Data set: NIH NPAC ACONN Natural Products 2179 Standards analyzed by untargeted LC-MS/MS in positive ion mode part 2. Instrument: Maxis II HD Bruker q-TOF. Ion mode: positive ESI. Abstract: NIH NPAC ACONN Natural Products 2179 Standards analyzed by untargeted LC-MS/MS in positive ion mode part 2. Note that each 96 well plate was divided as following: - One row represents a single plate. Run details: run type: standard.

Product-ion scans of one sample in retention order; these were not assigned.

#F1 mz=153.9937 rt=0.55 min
78.983=15.1
78.998=19.8
79.021=13.5
90.978=30.2
93.008=18.6
97.008=100.0
102.012=17.8
108.959=34.1
111.020=13.9
118.019=17.2
123.009=13.2
139.002=13.2
141.015=54.7
150.954=30.3

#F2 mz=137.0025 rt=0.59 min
72.938=7.1
74.012=7.4
76.998=14.7
77.987=17.1
86.002=31.6
86.993=95.0
95.009=100.0
95.999=85.9
97.003=12.5
104.015=43.0
105.004=10.3
109.986=9.1
116.005=31.0
125.012=16.5

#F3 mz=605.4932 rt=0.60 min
137.925=9.1
152.947=44.7
155.934=20.4
170.959=100.0
188.968=13.0
247.934=9.7
321.930=7.4
536.484=12.5
545.485=77.9
545.994=14.9
546.491=9.0
565.962=8.9
566.481=11.0
575.487=12.5

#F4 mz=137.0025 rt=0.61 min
76.999=11.7
77.988=15.4
78.991=4.3
82.008=3.9
86.003=45.5
86.992=84.2
95.009=100.0
95.999=80.0
96.994=7.3
97.006=6.6
104.015=30.1
106.999=6.3
108.010=7.2
116.005=17.9

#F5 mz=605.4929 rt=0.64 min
152.947=54.8
155.934=14.7
170.958=100.0
171.960=11.2
173.945=9.4
188.973=10.2
247.932=15.0
250.913=8.4
536.477=11.5
545.488=84.8
545.990=22.6
565.960=8.5
566.492=15.0
575.489=19.4

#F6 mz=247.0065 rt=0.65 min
90.903=12.1
125.001=13.5
140.996=28.5
143.012=29.2
143.983=49.2
153.897=14.0
159.008=100.0
168.919=18.7
168.992=52.4
171.906=30.5
186.929=47.4
187.003=76.9
189.916=7.7
204.939=5.6

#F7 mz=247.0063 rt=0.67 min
90.902=8.8
125.003=37.7
140.996=19.6
143.013=38.1
143.983=44.8
153.893=18.6
159.007=100.0
168.917=24.5
168.992=34.7
171.905=23.7
171.982=9.4
186.929=45.4
187.003=73.9
189.914=12.9

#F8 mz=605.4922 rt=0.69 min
137.925=10.5
150.954=10.2
152.948=41.6
155.935=18.3
168.961=6.6
170.958=100.0
188.970=15.2
321.929=8.5
545.487=63.0
545.988=19.5
546.990=6.8
565.967=12.2
566.475=7.5
575.490=11.8

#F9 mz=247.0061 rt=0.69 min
90.902=10.9
125.002=21.6
126.927=8.8
140.999=15.7
143.012=35.6
143.985=37.6
153.897=24.5
159.007=100.0
168.917=17.6
168.994=25.7
171.905=34.9
186.927=32.9
187.003=53.2
189.916=11.2

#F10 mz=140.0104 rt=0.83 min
69.990=19.2
78.996=44.3
90.995=19.3
97.007=100.0
99.004=29.2
101.992=25.0
105.967=20.1
110.011=44.9
117.014=34.8
120.963=24.0
122.969=37.0
124.965=96.8
125.000=36.4
126.981=18.0

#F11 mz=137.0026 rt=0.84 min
76.998=5.4
77.988=36.8
81.102=5.1
85.984=4.8
86.002=34.5
86.994=62.0
87.992=14.0
95.009=72.3
95.999=100.0
97.002=13.4
99.864=6.1
104.015=38.1
113.965=4.7
116.006=21.5

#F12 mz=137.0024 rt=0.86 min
77.000=13.9
77.988=27.2
78.012=9.5
86.002=42.8
86.992=91.7
87.928=11.2
87.994=18.7
90.951=10.0
95.009=100.0
95.999=99.1
97.005=13.1
104.014=50.6
116.007=23.4
125.011=9.1

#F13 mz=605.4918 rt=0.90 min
137.924=14.2
150.952=8.9
152.948=77.6
155.935=19.3
170.959=100.0
188.968=22.5
247.930=15.1
321.930=14.6
536.486=11.5
545.486=95.2
545.986=36.2
546.497=11.6
566.488=12.6
575.486=27.6

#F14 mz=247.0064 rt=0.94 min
90.903=21.7
109.978=14.3
125.973=12.9
140.996=20.2
143.011=41.3
143.983=21.1
153.894=15.7
159.007=100.0
168.917=22.2
168.992=15.2
171.904=36.6
186.929=45.3
187.004=59.9
189.916=12.5

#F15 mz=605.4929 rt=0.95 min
137.923=13.9
152.948=43.3
153.946=10.1
155.935=18.7
168.961=10.9
170.957=100.0
172.952=10.4
188.966=27.4
453.939=9.2
545.488=82.7
545.987=22.3
546.488=13.2
566.486=10.8
575.490=14.7

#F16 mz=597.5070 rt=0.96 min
104.110=9.7
152.953=13.9
154.984=20.8
170.959=10.2
245.938=13.7
247.929=12.5
451.493=22.3
519.492=56.0
528.494=100.0
528.995=26.8
537.494=11.8
538.004=15.1
545.497=11.9
565.968=24.3

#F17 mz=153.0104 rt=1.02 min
78.994=38.4
79.020=10.4
97.008=100.0
101.014=31.6
104.996=15.4
106.981=15.4
110.018=19.4
118.017=20.7
123.007=12.0
123.978=9.6
132.012=8.7
140.979=10.5
141.017=41.2
141.986=16.3

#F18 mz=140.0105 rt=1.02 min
78.996=39.1
79.016=14.9
80.991=36.5
88.990=18.6
97.007=100.0
99.003=59.4
104.935=14.7
110.010=46.3
117.015=17.9
119.014=24.2
123.996=15.7
124.965=59.4
125.971=21.1
129.968=15.2

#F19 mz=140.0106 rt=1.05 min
78.997=27.9
80.992=17.5
93.979=19.8
96.992=29.0
97.010=100.0
99.004=66.8
106.992=12.0
110.008=12.8
115.018=19.6
117.002=14.1
117.019=12.5
119.015=12.2
124.967=22.6
125.975=18.3

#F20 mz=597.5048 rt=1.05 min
79.022=9.8
136.974=23.4
154.991=25.6
170.956=20.1
188.971=12.9
397.484=10.7
403.949=11.9
442.492=10.9
451.488=12.7
481.492=12.6
528.495=100.0
528.999=29.6
537.492=10.5
566.482=12.6

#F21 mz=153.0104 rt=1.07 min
78.997=47.3
79.020=18.8
90.980=31.9
97.007=100.0
101.015=50.1
104.995=19.3
108.989=37.7
109.012=51.1
110.020=49.1
118.019=38.3
123.009=67.1
140.979=22.4
141.018=61.2
141.981=21.6

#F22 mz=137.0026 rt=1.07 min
76.998=7.3
77.988=86.1
86.004=34.5
86.992=97.4
87.077=9.8
87.997=11.1
90.003=8.5
95.008=100.0
95.999=94.1
97.007=28.0
99.005=34.0
104.013=49.3
108.010=11.5
132.936=10.0

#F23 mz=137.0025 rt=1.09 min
74.069=3.6
76.997=4.2
77.988=39.7
83.016=5.0
86.003=27.3
86.024=5.0
86.992=99.3
87.989=7.6
95.010=100.0
95.999=91.7
97.000=10.8
104.013=72.4
105.012=6.3
108.012=11.3

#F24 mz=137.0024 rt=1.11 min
76.997=2.6
77.989=13.5
78.013=2.7
86.001=10.7
86.992=49.3
87.017=2.9
87.997=15.6
88.928=3.9
95.009=62.5
95.999=100.0
104.013=31.3
104.033=2.7
106.015=4.2
116.007=16.1

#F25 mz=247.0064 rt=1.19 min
108.912=8.2
109.979=9.7
125.001=29.2
140.996=12.8
143.012=46.2
143.983=34.1
153.892=11.7
159.007=100.0
168.917=17.9
168.992=30.1
171.905=36.3
186.928=46.0
187.001=38.6
189.917=15.6

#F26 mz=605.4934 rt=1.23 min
137.922=8.6
152.948=57.5
155.935=33.5
170.959=100.0
171.949=8.5
173.948=9.1
250.912=8.4
489.474=6.8
527.490=7.5
545.488=98.9
546.491=7.0
565.953=14.4
566.489=9.0
575.490=15.2

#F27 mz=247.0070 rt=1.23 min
90.902=20.1
125.002=26.0
126.928=12.8
140.996=19.6
143.013=53.4
143.985=44.8
153.895=34.1
159.007=97.6
168.919=25.6
168.994=32.0
171.906=10.8
186.929=100.0
187.002=90.2
189.912=22.1

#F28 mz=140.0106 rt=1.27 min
78.997=19.4
80.992=24.6
88.994=10.7
97.007=100.0
99.003=54.2
103.967=9.1
109.010=11.5
110.015=17.2
118.944=11.3
120.992=8.4
122.971=14.2
124.964=14.5
125.000=9.5
131.948=9.5

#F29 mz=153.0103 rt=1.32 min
78.994=26.9
97.008=100.0
101.015=21.8
104.995=19.8
108.990=37.4
109.012=11.5
110.019=20.7
118.015=14.9
120.987=12.2
122.970=23.2
132.015=13.2
140.981=20.9
141.014=26.1
141.989=9.1

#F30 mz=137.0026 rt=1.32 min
73.979=7.1
76.996=7.3
77.987=10.5
78.011=5.1
78.993=7.7
86.001=34.1
86.991=100.0
95.009=72.2
96.000=56.3
104.013=43.2
105.001=6.8
116.008=26.4
117.999=8.2
125.013=4.6

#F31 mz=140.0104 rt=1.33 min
78.995=80.5
89.008=20.8
97.006=60.3
99.006=100.0
107.949=18.7
108.966=27.3
110.010=18.2
117.012=41.0
118.978=17.1
118.995=25.4
119.013=61.3
124.965=58.7
125.007=17.1
125.971=33.3

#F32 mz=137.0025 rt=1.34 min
74.975=3.6
77.989=12.3
78.093=6.4
86.003=25.6
86.991=29.6
87.930=4.4
95.009=100.0
95.999=50.8
96.994=4.1
97.998=5.0
104.013=16.5
111.106=3.7
116.007=7.8
125.008=6.3

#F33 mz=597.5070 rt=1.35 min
152.949=16.8
154.986=9.4
433.931=8.5
442.486=9.7
519.493=48.7
523.592=9.3
528.497=100.0
528.987=17.5
529.024=12.6
529.492=16.7
537.503=11.2
545.486=13.1
565.957=8.5
566.945=21.0

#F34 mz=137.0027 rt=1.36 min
76.997=10.5
77.986=21.3
78.992=6.5
79.017=6.6
86.003=28.1
86.993=69.5
95.010=68.4
95.998=100.0
96.999=16.9
104.014=46.6
107.000=7.3
116.007=22.4
118.995=6.0
125.011=8.8

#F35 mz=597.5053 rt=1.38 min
152.948=12.2
170.959=15.4
172.996=35.0
245.940=12.3
277.940=18.2
321.941=14.7
472.487=11.1
481.518=12.9
519.492=18.0
528.406=14.1
528.495=100.0
537.504=19.0
545.487=17.5
565.963=16.1

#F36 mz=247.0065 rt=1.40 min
90.903=14.0
125.002=40.4
140.995=16.1
143.013=58.3
143.985=42.2
153.895=26.0
159.007=100.0
168.919=28.0
168.992=38.3
171.904=27.6
186.930=32.4
187.003=55.8
189.917=18.6
204.943=7.5

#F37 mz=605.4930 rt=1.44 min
150.954=19.4
152.947=50.7
155.934=26.8
170.959=77.5
171.964=11.3
173.945=15.9
188.969=16.8
489.475=14.5
544.507=11.2
545.489=100.0
545.989=32.1
565.966=13.5
566.478=9.7
575.491=23.4

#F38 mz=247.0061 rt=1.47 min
90.904=14.9
108.915=11.4
125.002=20.1
140.996=15.0
143.014=46.9
143.985=34.2
153.896=23.7
159.008=100.0
168.920=22.8
168.990=19.0
171.905=31.9
186.930=60.2
187.002=85.7
189.920=8.6

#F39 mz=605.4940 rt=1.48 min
137.924=13.1
152.946=55.2
155.935=29.4
170.956=100.0
173.947=11.9
188.968=13.1
247.930=10.0
321.937=11.0
341.938=10.9
536.476=11.2
545.492=64.2
545.993=15.6
546.486=14.6
565.959=11.7

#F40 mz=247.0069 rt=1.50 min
108.915=10.3
125.001=17.9
140.997=18.1
143.012=39.8
143.984=27.8
153.896=25.8
153.967=5.6
159.008=100.0
168.919=29.5
168.995=30.0
171.905=34.3
186.928=32.9
187.003=69.5
189.914=11.0

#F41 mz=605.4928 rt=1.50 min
137.923=11.7
152.949=61.2
155.933=30.6
168.965=9.5
170.958=100.0
188.967=9.3
247.938=6.9
536.485=17.0
545.490=74.1
545.992=18.8
546.496=9.9
565.960=13.3
566.496=15.1
575.487=9.5

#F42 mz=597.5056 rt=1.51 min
170.958=26.2
172.995=16.5
245.936=15.3
395.481=12.8
451.489=23.1
498.495=27.8
519.490=31.1
528.498=100.0
529.003=37.9
529.502=18.1
537.425=19.6
538.490=13.4
545.968=23.8
565.975=29.7

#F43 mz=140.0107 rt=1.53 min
76.954=16.2
77.989=23.2
78.994=30.5
80.993=44.3
97.009=100.0
99.003=70.3
110.009=31.9
110.981=22.5
115.046=21.3
118.997=23.6
119.016=20.1
122.962=26.4
124.962=66.7
124.986=22.9

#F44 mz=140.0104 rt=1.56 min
78.999=37.3
80.988=35.1
88.017=15.0
94.979=27.6
97.007=92.8
99.003=100.0
101.993=18.9
104.956=14.0
109.014=15.5
110.012=21.2
122.948=15.9
124.964=64.2
125.000=19.5
125.973=10.4

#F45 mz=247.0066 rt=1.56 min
79.023=10.4
90.904=16.3
108.914=8.1
125.003=19.6
140.997=12.2
143.012=30.3
143.983=38.7
153.896=19.2
159.008=100.0
168.919=15.4
168.991=30.0
171.906=35.1
186.929=44.2
187.004=56.0

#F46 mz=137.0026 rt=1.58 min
77.986=21.3
86.003=25.7
86.993=100.0
87.999=8.7
88.999=8.2
95.009=98.6
95.998=34.9
97.005=13.0
99.125=8.0
102.958=21.3
104.014=86.4
104.069=6.8
105.002=6.5
116.006=61.1

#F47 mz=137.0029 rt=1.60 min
77.957=6.6
77.987=47.6
86.004=50.1
86.992=100.0
87.929=6.7
89.992=7.2
90.954=7.2
95.009=89.5
95.998=75.1
102.950=9.3
104.014=46.5
105.015=8.5
116.007=9.5
125.013=6.3

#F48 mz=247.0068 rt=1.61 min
90.903=14.8
99.005=9.3
125.002=19.4
140.997=27.0
143.012=19.4
143.985=52.1
153.895=24.5
159.008=97.4
168.918=39.5
168.991=51.0
171.903=41.8
186.930=59.5
187.002=100.0
189.916=21.9

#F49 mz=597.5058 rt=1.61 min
136.976=10.9
152.944=17.2
172.994=13.8
188.971=8.3
395.484=18.9
451.499=11.9
519.487=23.6
519.999=17.0
521.492=8.3
528.496=100.0
528.998=19.1
529.502=10.3
537.499=10.0
565.966=16.5

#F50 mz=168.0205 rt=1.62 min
79.006=20.1
84.957=9.7
90.999=10.7
91.986=11.9
92.992=14.3
100.001=100.0
101.003=51.2
101.998=90.1
108.018=85.7
109.007=54.0
110.008=13.5
111.003=22.5
138.020=37.0
138.989=22.0

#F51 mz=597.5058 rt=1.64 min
95.010=5.6
136.974=12.4
154.987=11.5
155.938=5.5
433.926=7.1
507.498=12.5
519.499=27.4
519.606=7.0
519.990=6.1
528.305=5.7
528.497=100.0
528.992=19.3
537.498=15.7
565.979=6.9

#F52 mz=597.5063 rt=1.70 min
136.972=6.5
137.926=5.7
154.988=6.8
172.993=9.8
175.989=5.6
395.484=7.9
442.485=7.3
498.992=5.4
507.500=7.0
519.489=26.9
528.498=100.0
528.990=19.2
537.505=7.1
565.972=14.5

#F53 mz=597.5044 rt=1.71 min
134.911=10.6
136.974=19.2
154.986=15.6
166.034=9.9
321.933=14.9
451.495=13.8
498.500=11.1
507.502=11.6
508.001=8.8
519.491=24.8
519.987=17.2
528.495=100.0
528.996=23.9
537.501=18.9

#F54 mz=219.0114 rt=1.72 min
97.007=12.0
99.004=7.5
101.939=4.5
107.959=8.8
122.989=4.7
128.994=4.5
141.002=4.8
143.929=10.0
143.985=39.1
150.947=4.8
158.956=16.3
159.008=100.0
176.058=5.0
219.010=15.0

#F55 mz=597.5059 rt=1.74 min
95.010=13.2
154.986=22.4
170.960=16.0
319.932=8.4
442.489=9.6
445.234=9.8
489.497=10.0
519.492=15.7
520.003=12.6
528.498=100.0
529.000=27.9
529.500=8.4
537.509=17.4
565.966=9.5

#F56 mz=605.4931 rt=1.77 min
152.946=32.9
153.946=9.7
155.935=12.5
168.961=10.5
170.958=87.5
173.944=11.1
188.971=15.6
536.485=11.9
544.480=8.2
545.486=100.0
545.994=31.3
546.491=10.8
575.497=10.3
575.993=8.1

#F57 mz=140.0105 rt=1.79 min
78.998=38.4
79.024=13.5
80.994=12.6
97.007=81.9
99.003=100.0
106.991=12.6
110.009=52.2
111.985=18.6
117.017=10.9
122.951=12.6
122.971=13.4
124.963=16.8
127.992=12.1
131.996=11.4

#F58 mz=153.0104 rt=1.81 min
78.997=73.1
88.992=8.2
97.008=100.0
101.014=20.9
104.995=11.7
110.020=12.0
118.016=32.4
122.971=16.1
123.011=33.8
123.099=6.1
132.013=23.5
140.979=21.9
141.017=48.7
141.939=7.0

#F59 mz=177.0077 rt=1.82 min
76.997=7.0
86.002=28.1
86.994=9.5
95.009=100.0
96.007=31.3
97.005=8.2
104.015=49.3
116.005=22.8
117.006=9.6
118.001=11.2
125.010=10.6
126.009=7.4
146.007=6.3
147.004=10.2

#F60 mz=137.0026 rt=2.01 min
77.001=12.3
77.988=22.2
78.991=3.9
80.993=6.0
86.002=18.4
86.993=63.6
87.996=13.2
94.987=4.7
95.009=100.0
95.052=6.3
95.999=61.1
97.004=10.3
104.014=43.9
125.011=27.4

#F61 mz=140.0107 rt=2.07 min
78.995=47.2
79.021=35.9
80.013=25.4
80.996=65.9
89.006=20.6
92.990=26.1
97.009=100.0
99.003=96.5
107.966=18.5
110.010=55.5
122.950=27.1
124.966=48.9
124.991=39.9
125.004=43.7

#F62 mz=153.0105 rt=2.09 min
78.995=33.2
90.980=16.9
97.009=100.0
101.015=17.3
104.995=9.8
109.147=10.6
110.020=22.3
118.016=22.9
122.970=10.3
123.008=24.6
125.008=10.7
138.996=9.9
140.982=29.7
141.017=33.1

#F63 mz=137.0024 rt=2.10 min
74.005=4.3
77.871=4.1
77.986=38.5
86.003=51.7
86.992=100.0
87.930=8.1
87.999=5.0
95.008=69.0
95.998=70.2
97.003=9.3
104.015=37.9
105.011=4.4
116.007=11.9
125.012=17.3

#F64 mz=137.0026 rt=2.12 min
77.000=3.0
77.987=26.3
78.984=3.4
86.002=23.8
86.992=48.2
87.013=4.9
87.976=3.5
87.998=7.6
93.022=3.4
95.009=100.0
95.999=89.3
104.015=42.0
116.005=31.6
118.948=4.1

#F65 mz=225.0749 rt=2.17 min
95.049=6.4
117.957=6.5
119.002=4.9
121.988=4.8
125.976=7.9
134.947=6.2
134.973=5.5
135.957=6.8
141.076=5.0
155.016=10.1
155.968=4.2
162.064=5.2
165.012=7.8
225.075=100.0

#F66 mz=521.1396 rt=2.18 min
199.029=29.1
217.040=87.4
235.049=94.8
259.050=18.2
277.060=30.3
295.068=15.2
319.069=13.6
329.090=11.4
341.090=17.4
383.105=12.5
401.112=100.0
402.118=12.6
443.124=52.5
461.135=17.3

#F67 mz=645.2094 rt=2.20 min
199.028=15.6
217.039=70.9
235.049=100.0
259.052=13.4
277.061=27.5
295.073=20.6
329.090=8.5
341.090=23.4
359.104=8.0
383.103=16.4
401.114=53.3
443.124=80.3
444.127=21.9
461.132=19.2

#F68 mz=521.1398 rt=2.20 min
120.045=13.8
191.069=16.3
199.030=38.3
217.039=67.1
235.049=100.0
254.076=13.3
259.049=15.9
277.061=20.6
295.073=11.0
297.990=11.9
359.102=13.0
383.098=13.8
401.112=83.7
443.128=36.7

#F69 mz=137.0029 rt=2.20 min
76.993=15.6
77.971=5.4
77.986=21.2
86.003=11.0
86.993=47.6
95.009=100.0
95.998=80.7
97.002=8.0
102.954=8.5
103.995=7.2
104.014=44.7
113.023=5.8
116.007=21.2
125.012=11.8

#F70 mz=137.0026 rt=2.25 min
76.997=12.5
77.987=36.9
86.003=16.8
86.993=72.6
87.928=8.0
87.992=10.0
91.099=3.5
95.010=100.0
95.998=86.2
97.000=5.4
104.014=30.2
108.992=3.3
116.007=13.6
125.015=4.8

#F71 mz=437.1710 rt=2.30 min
147.044=5.1
163.079=19.1
170.957=5.7
188.964=8.3
191.070=47.8
192.078=5.6
194.994=5.0
208.099=6.7
230.079=100.0
239.035=5.2
248.092=26.7
249.092=6.2
334.129=5.3
428.700=5.1

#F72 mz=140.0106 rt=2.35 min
76.964=16.2
80.993=19.6
88.992=50.4
95.060=13.9
97.008=97.9
99.003=100.0
108.988=20.3
110.995=12.7
119.014=24.0
122.987=26.7
124.967=94.4
125.002=18.1
132.999=15.1
134.960=13.0

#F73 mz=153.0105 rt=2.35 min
75.002=9.6
78.961=11.6
78.994=24.3
90.978=10.7
96.987=14.9
97.007=100.0
101.013=15.8
108.991=33.9
110.020=21.6
118.017=17.8
122.975=22.2
139.000=23.7
140.979=26.4
141.018=55.8

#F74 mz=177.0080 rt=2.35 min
76.997=6.2
86.003=26.5
86.997=12.2
95.009=100.0
96.006=38.8
97.003=10.3
104.014=59.0
105.013=13.3
108.996=6.5
116.007=11.9
117.004=15.3
118.001=5.8
125.012=13.1
147.006=10.7

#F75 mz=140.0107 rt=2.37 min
78.998=100.0
80.992=25.0
88.928=18.9
92.976=23.9
97.008=70.4
99.004=90.4
106.012=17.0
109.884=15.5
109.977=20.3
110.008=28.8
116.997=18.2
120.025=25.4
124.966=83.3
125.972=20.1

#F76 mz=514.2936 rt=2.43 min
107.049=37.4
144.103=15.7
149.060=13.7
194.045=9.3
201.161=12.3
206.119=100.0
207.125=13.1
289.117=32.2
323.107=10.1
348.230=56.5
349.211=21.0
366.242=44.2
367.242=9.5
514.296=21.4

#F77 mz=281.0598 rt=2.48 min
96.081=15.6
143.026=44.3
152.030=100.0
164.022=15.1
173.027=60.1
182.046=25.5
191.053=19.5
200.002=26.0
212.048=14.7
221.055=29.1
224.021=15.7
242.032=26.6
251.059=17.4
268.015=15.9

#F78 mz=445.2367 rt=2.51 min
72.079=4.9
122.035=4.4
137.060=100.0
138.065=7.5
179.071=10.7
250.144=45.3
251.149=6.0
267.170=41.8
268.177=3.0
445.235=13.1

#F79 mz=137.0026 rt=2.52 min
76.998=8.9
77.986=23.9
86.000=17.5
86.993=79.0
87.928=10.0
95.009=100.0
95.998=96.7
97.004=13.7
104.015=55.1
107.994=7.9
109.990=6.9
116.006=21.9
118.948=7.2
125.014=7.8

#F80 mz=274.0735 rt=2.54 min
95.049=31.3
117.071=40.2
139.037=35.7
157.014=43.3
173.051=42.9
181.086=31.3
183.039=38.5
193.052=29.0
211.065=33.3
213.044=55.5
229.021=48.6
235.067=28.0
247.034=100.0
255.054=32.7

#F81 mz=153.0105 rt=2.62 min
74.931=22.7
78.995=48.5
79.020=14.7
90.978=25.2
97.007=100.0
101.015=25.2
104.960=13.5
104.994=55.6
110.018=24.4
123.007=30.4
132.014=11.0
140.979=48.2
141.016=60.9
141.988=27.2

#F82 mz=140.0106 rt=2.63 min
71.991=6.8
78.997=53.5
79.025=13.2
80.992=15.3
90.992=10.5
97.007=100.0
99.003=77.0
101.995=13.2
117.016=17.4
118.996=11.6
122.986=18.3
124.966=37.4
125.973=9.4
127.956=17.3

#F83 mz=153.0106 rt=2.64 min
78.995=23.1
79.022=8.5
90.947=9.4
97.008=100.0
101.017=28.7
104.997=19.4
109.010=10.7
110.019=10.1
115.019=10.2
118.018=20.1
122.992=10.0
123.009=26.3
140.978=22.5
141.018=26.9

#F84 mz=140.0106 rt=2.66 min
78.996=40.7
80.994=10.7
90.993=24.2
97.008=100.0
99.003=84.4
109.009=8.3
110.009=11.5
113.021=8.6
117.010=11.2
118.994=16.1
122.947=6.5
124.966=26.8
124.999=11.6
125.971=13.4

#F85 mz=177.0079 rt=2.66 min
76.997=6.2
86.003=36.5
86.992=19.1
95.009=100.0
96.006=40.8
97.003=15.5
104.014=52.0
108.995=7.9
116.006=27.7
117.004=17.0
125.012=14.6
126.009=12.6
146.008=10.0
147.005=9.0

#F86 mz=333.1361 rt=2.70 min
145.064=10.3
161.064=7.6
163.074=10.4
165.072=7.8
187.077=8.8
227.080=11.2
229.089=17.0
230.058=15.6
231.065=8.7
271.098=97.2
272.100=7.8
291.121=8.9
315.124=100.0
333.134=24.5

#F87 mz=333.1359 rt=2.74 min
117.070=12.5
129.070=8.4
145.068=11.9
177.056=8.5
187.077=10.5
201.097=10.6
211.079=9.5
213.055=8.4
229.086=13.6
230.063=12.6
271.097=100.0
272.103=13.8
315.124=58.8
333.134=18.6

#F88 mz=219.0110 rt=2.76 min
79.029=6.2
97.009=6.3
108.990=6.9
120.992=6.2
125.974=9.8
140.995=13.5
141.989=5.3
143.985=54.6
145.982=15.0
158.956=15.8
159.008=100.0
161.946=4.9
176.976=11.0
219.012=14.1

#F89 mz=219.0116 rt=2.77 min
78.999=12.0
97.011=4.7
99.002=16.1
119.087=4.0
125.979=5.1
140.997=12.9
142.976=3.7
143.932=5.1
143.986=39.0
159.008=100.0
173.905=3.7
177.015=4.9
201.001=6.4
219.015=13.3

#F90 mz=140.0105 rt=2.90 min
78.997=34.0
80.993=28.9
86.995=20.3
90.982=17.4
97.007=100.0
99.003=54.1
109.978=10.0
109.998=13.2
110.987=13.7
122.967=8.4
124.966=44.7
125.975=15.5
127.003=10.2
127.989=33.8

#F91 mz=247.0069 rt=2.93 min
90.904=14.7
125.002=20.4
140.995=16.6
143.012=47.1
143.984=38.8
153.894=34.2
159.008=100.0
168.920=42.0
168.991=24.0
171.905=69.3
186.903=6.7
186.928=64.7
187.004=67.1
189.917=16.0
